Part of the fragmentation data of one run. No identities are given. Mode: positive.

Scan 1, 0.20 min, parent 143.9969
+, ≤ 5 %:
56.9653; 120.9807; 79.0181; 98.0965; 102.9483
++, 5–20 %:
102.9704; 97.0077
+++, 20–50 %:
122.0193; 120.0236
++++, > 50 %:
84.9599

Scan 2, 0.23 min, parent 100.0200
+, ≤ 5 %:
59.9991; 59.9410; 78.0094
++, 5–20 %:
95.0190; 83.0145
+++, 20–50 %:
77.0086
++++, > 50 %:
82.0140; 58.9983

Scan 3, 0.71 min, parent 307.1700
+, ≤ 5 %:
53.0338
++, 5–20 %:
208.0417
+++, 20–50 %:
84.0808
++++, > 50 %:
102.0914

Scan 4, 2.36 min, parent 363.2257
+, ≤ 5 %:
130.0866; 71.9734
++, 5–20 %:
138.0527; 84.0809; 267.1681; 317.1979; 70.0654; 86.0967
++++, > 50 %:
363.2284

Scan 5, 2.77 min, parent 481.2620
+, ≤ 5 %:
207.0860
++, 5–20 %:
84.0809; 110.0710; 156.0770; 72.0811; 116.0711
++++, > 50 %:
481.2634

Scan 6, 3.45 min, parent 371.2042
+, ≤ 5 %:
279.1571; 67.0547; 352.2127; 55.0548; 70.0656; 159.1170; 81.0699; 83.0495
++, 5–20 %:
353.2455
++++, > 50 %:
371.2028

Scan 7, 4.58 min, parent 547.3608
+, ≤ 5 %:
164.2150; 280.0433; 73.0896; 103.0388
++, 5–20 %:
529.3472; 105.0699; 398.8674; 284.8588; 390.2533
++++, > 50 %:
547.3665

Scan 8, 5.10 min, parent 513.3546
++, 5–20 %:
455.2421; 188.0784; 69.0703; 86.0962; 85.9027; 73.9097
++++, > 50 %:
513.3552

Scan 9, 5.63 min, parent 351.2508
+, ≤ 5 %:
189.1636; 81.0701; 95.0855; 133.1012; 109.1013; 171.1167; 159.1161; 107.0856; 119.0862
++++, > 50 %:
351.2516

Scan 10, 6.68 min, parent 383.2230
+, ≤ 5 %:
61.0568
++, 5–20 %:
70.0656; 81.0699
++++, > 50 %:
383.2220

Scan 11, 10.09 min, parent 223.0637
+++, 20–50 %:
60.1837; 77.5120; 66.1743
++++, > 50 %:
223.0629; 153.4572; 206.7722

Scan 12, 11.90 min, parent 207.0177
+, ≤ 5 %:
156.9908; 142.9750
++, 5–20 %:
184.0016; 165.9910; 116.9723
+++, 20–50 %:
133.9747
++++, > 50 %:
115.9641

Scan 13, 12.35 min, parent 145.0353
+, ≤ 5 %:
103.9558; 104.0084; 126.9555
++, 5–20 %:
97.0077; 62.9295; 102.9703
+++, 20–50 %:
121.9662; 84.9599
++++, > 50 %:
122.0193

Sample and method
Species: Mus musculus
Acquired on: Q Exactive
Preparation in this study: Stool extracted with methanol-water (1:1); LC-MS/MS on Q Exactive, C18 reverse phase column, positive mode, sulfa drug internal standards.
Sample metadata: extract: methanol-water (1:1); material: stool; latitude and longitude as deposited: 42.06 N, 87.67 W; sleep: ad libitum; strain: C57BL/6N; time: surgery; treatment: MV; method: C18 reverse phase, positive mode, Q Exactive
Data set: ONR Primary - Stool
Keywords: sleep, GNPS, ONR, Stool, Metabolomics
Repository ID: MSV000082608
